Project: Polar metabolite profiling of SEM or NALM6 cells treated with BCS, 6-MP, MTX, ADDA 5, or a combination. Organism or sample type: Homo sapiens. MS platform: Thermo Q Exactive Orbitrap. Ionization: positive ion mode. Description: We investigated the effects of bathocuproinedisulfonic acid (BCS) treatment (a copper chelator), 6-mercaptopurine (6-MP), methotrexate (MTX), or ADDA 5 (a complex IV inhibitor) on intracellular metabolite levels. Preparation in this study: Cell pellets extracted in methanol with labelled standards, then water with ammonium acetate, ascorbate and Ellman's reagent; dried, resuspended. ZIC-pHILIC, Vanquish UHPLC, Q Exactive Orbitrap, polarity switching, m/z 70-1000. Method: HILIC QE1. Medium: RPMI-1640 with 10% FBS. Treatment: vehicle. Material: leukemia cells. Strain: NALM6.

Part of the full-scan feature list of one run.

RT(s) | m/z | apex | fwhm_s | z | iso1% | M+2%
95 | 250.177 | 1.6e5 | 36 | - | - | -
95 | 136.112 | 1.5e5 | 95 | - | - | -
95 | 71.060 | 1.3e5 | 23 | - | - | -
95 | 96.055 | 1.3e5 | 23 | - | - | -
95 | 182.165 | 1.2e5 | 16 | - | - | -
95 | 146.056 | 1.2e5 | 10 | - | - | -
95 | 154.080 | 1.1e5 | 44 | - | - | -
95 | 260.185 | 1.1e5 | 31 | - | - | -
95 | 116.107 | 1.0e5 | 31 | - | - | -
95 | 551.170 | 9.4e4 | 26 | - | - | -
95 | 242.175 | 9.3e4 | 28 | - | - | -
95 | 140.126 | 9.2e4 | 13 | - | - | -
95 | 248.091 | 8.7e4 | 24 | - | - | -
95 | 171.076 | 8.4e4 | 13 | - | - | -
95 | 181.060 | 7.9e4 | 23 | - | - | -
95 | 175.123 | 7.3e4 | 26 | - | - | -
95 | 274.274 | 7.2e4 | 16 | - | - | -
95 | 129.065 | 7.0e4 | 33 | - | - | -
95 | 123.091 | 6.6e4 | 44 | - | - | -
95 | 477.166 | 6.0e4 | 18 | - | - | -
96 | 239.148 | 2.0e5 | 26 | - | - | -
96 | 238.089 | 1.8e5 | 36 | - | - | -
96 | 309.226 | 1.2e5 | 31 | - | - | -
96 | 151.086 | 8.2e4 | 33 | - | - | -
96 | 163.075 | 6.0e4 | 13 | - | - | -
98 | 378.169 | 2.9e5 | 29 | - | - | -
98 | 519.259 | 2.0e5 | 26 | - | - | -
98 | 436.222 | 1.4e5 | 39 | - | - | -
98 | 354.151 | 1.3e5 | 21 | - | - | -
98 | 298.127 | 1.2e5 | 26 | - | - | -
98 | 237.169 | 9.3e4 | 34 | - | - | -
98 | 372.237 | 8.9e4 | 62 | - | - | -
98 | 192.138 | 7.9e4 | 11 | - | - | -
98 | 151.050 | 7.6e4 | 15 | - | - | -
98 | 387.165 | 6.6e4 | 21 | - | - | -
98 | 277.136 | 6.5e4 | 16 | - | - | -
98 | 399.346 | 5.2e4 | 13 | - | - | -
99 | 354.227 | 1.6e5 | 50 | - | - | -
99 | 368.167 | 1.2e5 | 24 | - | - | -
99 | 142.086 | 1.1e5 | 46 | - | - | -
